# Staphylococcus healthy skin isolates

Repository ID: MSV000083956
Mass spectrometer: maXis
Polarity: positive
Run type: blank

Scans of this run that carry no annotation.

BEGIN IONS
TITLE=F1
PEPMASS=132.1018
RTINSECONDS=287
132.104 100
86.096 59
END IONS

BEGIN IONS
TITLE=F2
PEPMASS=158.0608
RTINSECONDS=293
158.062 100
151.982 12
END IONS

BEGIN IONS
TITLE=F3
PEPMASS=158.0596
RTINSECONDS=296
158.060 100
146.961 13
END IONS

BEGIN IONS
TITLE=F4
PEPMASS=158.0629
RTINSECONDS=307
158.063 100
115.960 12
129.106 12
END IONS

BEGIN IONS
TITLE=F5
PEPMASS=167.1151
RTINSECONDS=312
143.993 100
150.104 72
125.983 70
149.064 23
END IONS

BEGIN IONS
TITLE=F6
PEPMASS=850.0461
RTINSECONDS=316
807.994 100
850.056 31
808.997 24
212.920 18
675.985 16
359.941 12
808.849 10
695.941 10
244.937 10
807.847 10
485.167 8
533.063 8
675.926 8
481.941 8
225.919 8
362.818 7
686.070 7
299.899 7
527.260 7
232.921 7
342.921 7
808.947 7
END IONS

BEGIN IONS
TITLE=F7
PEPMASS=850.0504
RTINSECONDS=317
808.005 100
850.053 38
675.970 23
809.021 18
583.994 16
545.953 15
808.958 15
319.938 14
807.866 14
463.013 13
543.935 13
391.935 13
248.893 13
458.957 12
656.004 12
269.084 12
593.223 12
431.957 11
577.070 11
226.909 11
402.006 10
245.944 10
END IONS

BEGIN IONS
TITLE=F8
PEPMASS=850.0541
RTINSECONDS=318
807.982 100
808.015 99
850.045 71
245.933 25
807.921 25
807.873 24
809.012 20
216.943 19
287.959 18
236.967 16
808.981 16
594.021 15
675.994 15
451.947 14
635.945 14
236.930 13
225.937 13
566.952 13
230.926 12
320.802 12
583.977 11
336.252 11
END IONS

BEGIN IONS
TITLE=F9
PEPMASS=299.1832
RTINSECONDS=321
299.184 100
257.249 15
297.240 13
238.140 10
171.084 9
189.932 7
253.187 5
END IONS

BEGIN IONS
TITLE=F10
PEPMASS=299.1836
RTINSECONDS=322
299.184 100
257.253 27
101.060 12
253.187 11
297.250 8
279.234 7
258.063 6
END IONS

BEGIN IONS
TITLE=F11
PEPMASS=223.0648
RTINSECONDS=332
223.063 100
207.028 19
193.095 17
205.129 10
END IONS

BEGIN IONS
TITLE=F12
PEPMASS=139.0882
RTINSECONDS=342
139.085 100
121.074 15
109.076 8
96.070 8
120.047 6
80.951 4
END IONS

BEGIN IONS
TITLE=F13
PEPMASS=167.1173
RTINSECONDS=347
167.118 100
162.003 23
149.111 17
121.078 16
END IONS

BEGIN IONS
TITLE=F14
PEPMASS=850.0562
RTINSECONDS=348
850.055 100
807.994 71
451.941 16
655.970 15
809.007 14
369.952 12
581.969 12
350.868 11
675.997 11
388.936 11
221.128 10
810.060 9
676.913 9
699.011 9
810.010 9
241.142 9
808.951 9
563.957 8
673.662 8
816.329 8
360.933 8
480.012 7
END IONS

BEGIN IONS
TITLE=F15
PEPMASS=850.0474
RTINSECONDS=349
808.011 100
850.056 57
809.008 17
301.086 14
185.946 13
543.979 13
635.948 13
367.362 12
429.969 12
471.955 12
675.998 11
263.926 11
345.932 11
265.047 11
741.092 11
801.012 11
248.913 10
297.940 9
339.939 9
563.949 9
649.034 9
808.965 9
END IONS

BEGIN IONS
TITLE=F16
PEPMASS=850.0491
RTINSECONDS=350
807.990 100
850.054 43
809.010 29
175.990 25
245.943 23
543.975 23
249.899 21
558.867 21
807.924 21
440.008 20
563.919 20
246.919 19
574.007 19
807.851 19
241.069 18
651.622 18
248.919 17
247.929 17
367.049 17
264.918 15
732.818 14
299.930 14
END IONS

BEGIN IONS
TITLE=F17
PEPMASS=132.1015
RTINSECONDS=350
132.100 100
86.095 4
86.122 3
END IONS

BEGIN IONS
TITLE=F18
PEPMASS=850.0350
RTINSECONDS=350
807.996 100
809.011 35
850.045 30
349.978 16
667.061 15
675.986 14
219.101 12
299.055 12
675.928 11
209.070 11
212.921 11
403.949 11
563.964 10
388.987 9
693.992 9
249.899 9
206.997 9
248.917 9
655.929 9
236.952 8
675.871 8
251.045 8
END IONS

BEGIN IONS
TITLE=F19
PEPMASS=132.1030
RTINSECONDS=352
132.100 100
86.099 45
END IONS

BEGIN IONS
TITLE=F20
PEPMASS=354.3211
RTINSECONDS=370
331.310 100
354.324 46
313.293 32
332.296 28
349.321 21
350.329 17
331.272 17
107.056 16
222.987 15
181.134 15
251.270 14
333.298 14
131.076 14
314.296 14
295.298 13
95.017 13
291.110 11
352.347 8
331.206 7
300.822 4
END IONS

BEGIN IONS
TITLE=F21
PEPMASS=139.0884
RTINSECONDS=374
139.087 100
109.077 24
97.995 12
122.084 11
109.060 9
121.073 8
94.070 7
END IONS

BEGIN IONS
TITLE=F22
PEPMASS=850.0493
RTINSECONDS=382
807.999 100
850.057 42
809.020 15
563.971 12
695.978 12
246.917 12
808.989 11
411.933 10
627.933 10
548.090 9
338.011 8
616.709 7
675.998 7
808.907 7
512.120 7
693.880 7
251.127 7
436.960 6
451.963 6
807.791 6
411.905 5
432.931 5
END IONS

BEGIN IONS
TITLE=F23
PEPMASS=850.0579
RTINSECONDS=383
807.981 100
850.058 45
543.961 41
550.030 20
807.888 18
265.908 17
227.919 17
676.017 16
249.904 16
380.981 16
258.954 15
807.833 15
728.913 15
416.932 15
552.861 15
655.975 15
566.913 14
416.677 14
238.982 13
267.100 12
537.345 12
319.933 12
END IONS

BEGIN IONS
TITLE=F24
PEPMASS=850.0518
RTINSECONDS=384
808.013 100
850.064 48
164.927 23
543.951 21
749.020 21
244.879 21
583.955 21
809.034 20
349.184 20
391.935 19
214.001 18
411.906 18
236.965 18
635.967 18
212.908 17
166.037 16
675.983 16
676.985 14
247.926 13
362.774 13
808.735 13
259.904 13
END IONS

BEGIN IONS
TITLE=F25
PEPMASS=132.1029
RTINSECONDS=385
132.100 100
86.101 39
END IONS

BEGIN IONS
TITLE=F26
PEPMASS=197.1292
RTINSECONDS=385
197.125 100
169.133 22
95.087 10
173.002 9
132.010 8
100.077 7
172.966 5
181.089 5
END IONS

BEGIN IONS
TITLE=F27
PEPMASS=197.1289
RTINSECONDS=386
197.131 100
174.979 6
151.120 6
154.968 5
169.131 5
98.056 4
END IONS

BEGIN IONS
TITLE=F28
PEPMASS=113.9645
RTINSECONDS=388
113.961 100
108.949 33
END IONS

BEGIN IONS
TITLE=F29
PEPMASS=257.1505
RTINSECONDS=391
257.153 100
235.047 20
169.115 17
197.133 17
198.078 17
END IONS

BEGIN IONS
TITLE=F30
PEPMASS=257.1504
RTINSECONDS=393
257.147 100
255.247 12
197.131 10
248.981 9
END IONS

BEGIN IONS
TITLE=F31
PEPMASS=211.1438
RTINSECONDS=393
211.141 100
169.100 12
183.144 8
END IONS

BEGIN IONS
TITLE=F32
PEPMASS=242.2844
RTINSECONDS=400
242.285 100
235.210 3
END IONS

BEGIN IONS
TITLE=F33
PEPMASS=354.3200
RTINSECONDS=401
354.316 100
331.298 66
349.313 23
332.307 20
313.286 17
99.062 16
149.099 15
131.090 14
129.072 11
117.077 9
77.004 8
249.227 8
147.085 8
314.061 8
203.188 7
331.222 7
95.014 7
313.140 7
127.096 6
113.070 6
161.088 6
332.266 6
END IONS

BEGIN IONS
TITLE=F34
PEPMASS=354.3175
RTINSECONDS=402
331.305 100
354.318 88
332.307 26
99.059 9
332.140 9
290.065 8
129.080 8
117.077 8
313.291 7
131.093 7
118.066 7
127.131 7
329.070 7
333.303 6
111.065 6
293.209 6
267.192 6
144.935 6
331.256 5
127.105 5
189.159 5
97.097 5
END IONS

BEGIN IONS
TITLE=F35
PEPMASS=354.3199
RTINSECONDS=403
331.302 100
354.318 70
332.312 26
349.315 20
95.018 20
149.106 16
313.289 13
78.011 11
101.043 9
163.114 9
77.007 9
225.192 9
295.277 9
162.100 8
331.229 8
113.082 7
232.174 7
349.285 6
251.272 6
286.006 6
318.971 6
326.071 6
END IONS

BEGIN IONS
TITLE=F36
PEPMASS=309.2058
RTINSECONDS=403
309.203 100
275.234 19
165.126 18
120.965 14
288.984 14
273.232 14
287.903 12
302.812 12
307.120 11
304.887 8
266.195 8
267.179 7
END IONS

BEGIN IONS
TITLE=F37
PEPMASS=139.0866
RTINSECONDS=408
139.087 100
121.079 49
END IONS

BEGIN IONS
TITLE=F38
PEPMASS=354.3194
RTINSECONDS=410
331.307 100
332.309 32
313.283 14
350.323 9
349.295 9
99.055 9
114.102 8
324.988 8
333.304 8
295.247 8
185.065 7
307.069 7
95.031 7
230.146 7
223.054 6
328.921 6
131.093 5
267.256 5
332.234 5
334.841 5
301.247 5
347.826 5
END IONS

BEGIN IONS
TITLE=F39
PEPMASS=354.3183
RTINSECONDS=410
354.321 100
331.303 85
332.309 39
313.299 12
295.278 12
313.269 11
131.087 10
314.292 10
348.106 9
76.027 8
230.181 8
117.077 7
307.066 7
101.044 7
303.187 7
197.106 7
309.237 7
254.225 7
149.082 6
329.281 6
330.093 6
251.270 6
END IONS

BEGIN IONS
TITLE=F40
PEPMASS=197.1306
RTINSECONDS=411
197.129 100
161.069 9
91.055 8
140.093 5
169.136 3
80.942 2
END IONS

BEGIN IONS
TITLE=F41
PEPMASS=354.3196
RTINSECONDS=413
331.302 100
354.315 100
332.302 55
333.311 30
313.287 27
332.198 15
345.271 15
127.090 14
309.079 13
231.148 12
118.125 11
294.833 10
149.090 10
171.117 9
330.071 9
182.120 9
76.996 8
147.083 8
275.222 8
349.310 8
131.101 8
350.325 8
END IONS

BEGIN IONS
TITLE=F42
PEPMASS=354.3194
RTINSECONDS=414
331.304 100
354.317 96
332.308 23
99.063 20
146.084 13
117.076 13
332.238 11
135.069 11
350.289 11
230.143 10
313.233 10
127.095 10
307.090 10
252.970 10
233.127 10
325.004 10
283.101 9
251.027 9
151.079 9
293.277 9
332.216 8
242.096 8
END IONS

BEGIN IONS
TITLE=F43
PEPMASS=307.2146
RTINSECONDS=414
307.215 100
208.862 19
171.013 15
285.837 13
223.113 11
305.233 10
305.189 10
177.052 5
END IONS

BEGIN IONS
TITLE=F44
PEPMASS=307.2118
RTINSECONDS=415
307.215 100
224.113 24
122.013 23
154.018 18
223.125 17
289.182 15
236.849 14
247.136 13
267.264 6
178.977 5
END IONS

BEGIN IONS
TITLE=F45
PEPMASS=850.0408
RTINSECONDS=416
808.008 100
850.041 30
675.991 25
563.968 24
809.009 23
299.927 19
655.963 19
583.975 18
807.937 17
451.130 17
675.926 15
847.943 15
807.892 14
244.033 14
541.962 14
608.792 14
628.986 14
226.912 13
377.985 13
221.133 11
564.008 11
318.818 11
END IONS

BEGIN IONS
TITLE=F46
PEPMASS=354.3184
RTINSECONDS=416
354.321 100
331.301 76
313.296 34
314.295 21
333.308 18
332.308 16
80.932 14
101.044 14
331.233 14
109.102 13
176.141 13
131.077 12
252.133 9
141.113 9
352.315 9
349.927 7
112.029 4
END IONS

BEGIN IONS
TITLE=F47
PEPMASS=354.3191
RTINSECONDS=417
331.303 100
354.320 59
313.291 34
332.297 15
111.118 9
293.268 8
314.303 8
243.202 7
132.095 7
337.283 7
230.143 6
268.217 6
332.214 5
349.324 5
350.315 5
127.094 5
299.305 5
285.244 5
153.170 5
129.074 5
298.255 4
331.065 4
END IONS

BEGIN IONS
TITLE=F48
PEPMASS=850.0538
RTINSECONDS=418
808.004 100
850.055 49
472.957 26
451.135 18
322.930 18
165.943 17
257.958 17
310.967 17
338.924 16
675.891 16
297.955 15
847.485 13
342.928 12
366.897 12
808.928 12
809.886 12
451.949 11
810.053 11
583.982 11
368.018 10
420.735 10
675.987 10
END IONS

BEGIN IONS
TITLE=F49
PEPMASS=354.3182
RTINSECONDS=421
354.318 100
331.307 89
332.308 28
313.295 24
99.063 22
337.300 12
332.276 12
131.087 10
183.215 10
331.186 10
293.262 9
111.122 9
160.126 9
117.082 8
324.966 8
349.320 7
289.030 6
331.024 6
271.227 5
316.032 4
END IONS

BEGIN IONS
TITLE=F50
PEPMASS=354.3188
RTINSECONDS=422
331.303 100
131.083 18
332.308 16
268.264 12
111.060 11
251.162 10
313.297 10
111.117 9
314.231 9
113.078 9
125.081 8
125.135 8
332.263 8
303.183 7
95.010 7
333.294 7
121.070 7
257.211 7
237.186 7
146.101 7
239.981 7
145.108 6
END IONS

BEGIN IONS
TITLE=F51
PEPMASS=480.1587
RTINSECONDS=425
223.065 100
300.064 43
297.081 39
225.052 31
299.057 25
285.013 23
371.095 22
372.095 21
225.024 18
299.091 18
224.062 17
111.120 16
209.006 15
227.028 14
268.997 13
190.995 12
207.006 12
303.028 11
445.119 11
301.052 11
359.017 11
372.036 11
END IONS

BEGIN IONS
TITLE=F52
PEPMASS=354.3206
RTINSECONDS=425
331.308 100
354.322 64
314.298 20
131.091 19
127.096 17
332.314 16
251.281 15
113.053 15
113.070 14
99.063 14
114.078 13
313.244 12
325.179 11
253.280 10
349.330 10
332.261 9
293.174 8
331.245 8
313.295 8
303.265 7
257.229 7
END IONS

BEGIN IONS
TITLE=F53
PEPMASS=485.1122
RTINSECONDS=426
485.118 100
358.061 24
301.060 18
247.032 18
237.098 17
283.057 16
167.054 14
371.159 13
256.957 13
367.268 12
217.155 10
260.072 10
276.813 10
117.094 10
467.261 10
483.152 9
453.054 6
225.075 4
END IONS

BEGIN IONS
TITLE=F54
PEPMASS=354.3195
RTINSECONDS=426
354.319 100
331.306 88
313.286 26
334.324 16
349.322 12
99.064 11
95.018 11
147.090 11
115.060 10
332.306 10
331.261 10
314.290 9
300.213 8
131.085 8
308.083 8
179.183 8
295.115 7
269.236 7
99.022 7
295.275 6
135.086 6
286.239 5
END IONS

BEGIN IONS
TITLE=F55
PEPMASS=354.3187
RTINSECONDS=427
354.316 100
331.302 89
332.309 37
313.296 22
131.087 19
95.014 11
147.087 10
145.107 8
253.276 8
331.247 8
349.304 8
127.098 7
349.330 7
329.273 7
311.132 7
111.061 6
295.276 6
279.164 6
333.322 6
225.048 5
113.081 5
99.067 5
END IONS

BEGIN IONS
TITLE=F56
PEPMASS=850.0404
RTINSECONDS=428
808.007 100
808.999 31
250.903 27
228.932 22
495.337 21
269.924 18
655.951 17
728.884 17
97.069 15
807.901 15
339.905 14
401.965 14
635.985 14
499.150 13
298.913 13
277.136 12
260.823 12
287.099 12
543.945 12
606.880 12
342.911 11
502.017 11
END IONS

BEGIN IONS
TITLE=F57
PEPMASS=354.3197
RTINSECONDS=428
331.307 100
354.322 75
332.303 22
131.089 17
89.043 17
127.076 14
313.274 12
169.198 11
313.230 11
231.102 10
167.186 10
97.012 10
183.160 10
81.063 10
147.086 10
97.100 9
165.099 9
226.960 9
316.060 9
113.085 9
331.258 9
333.306 8
END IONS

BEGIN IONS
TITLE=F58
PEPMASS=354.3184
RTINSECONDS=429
331.301 100
354.315 58
313.291 38
99.062 28
331.266 19
333.306 13
332.303 13
117.076 12
295.279 9
135.089 9
113.076 8
95.019 7
147.078 7
118.076 7
203.143 7
314.213 7
75.030 6
247.158 6
251.269 6
319.227 6
349.315 6
249.952 5
END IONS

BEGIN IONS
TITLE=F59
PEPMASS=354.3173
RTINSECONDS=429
331.303 100
354.320 63
332.310 29
313.292 26
99.062 14
147.082 8
95.014 7
230.144 7
139.152 7
101.043 7
233.202 6
283.224 6
295.269 6
333.304 6
295.862 5
96.020 5
311.275 5
315.283 5
349.324 5
319.072 4
258.936 4
333.283 4
END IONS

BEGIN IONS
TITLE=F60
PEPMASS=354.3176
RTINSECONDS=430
331.304 100
354.320 82
313.300 17
332.307 17
97.049 9
107.053 8
99.064 8
97.094 7
129.077 7
145.106 7
295.271 7
121.072 7
141.101 7
333.297 6
120.041 6
125.118 6
142.899 6
131.093 5
349.227 5
97.030 5
191.911 5
332.263 5
END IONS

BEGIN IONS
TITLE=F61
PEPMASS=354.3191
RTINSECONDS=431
331.303 100
354.314 77
332.306 28
313.289 24
338.326 19
349.319 12
145.107 11
333.321 10
99.062 10
113.074 9
233.207 8
95.007 7
103.053 7
101.044 6
285.270 6
349.282 6
308.157 6
332.109 6
337.272 6
197.173 6
187.152 5
245.193 5
END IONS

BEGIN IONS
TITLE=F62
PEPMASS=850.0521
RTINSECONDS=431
807.998 100
675.980 42
809.027 31
808.970 26
431.949 24
249.942 18
325.122 18
616.849 18
175.131 18
319.943 18
225.947 16
248.904 16
676.033 16
254.827 15
359.949 15
675.803 15
543.949 15
371.170 14
460.991 14
606.686 13
631.682 12
542.591 12
END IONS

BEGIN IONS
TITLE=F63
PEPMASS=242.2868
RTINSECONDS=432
235.938 100
197.133 84
END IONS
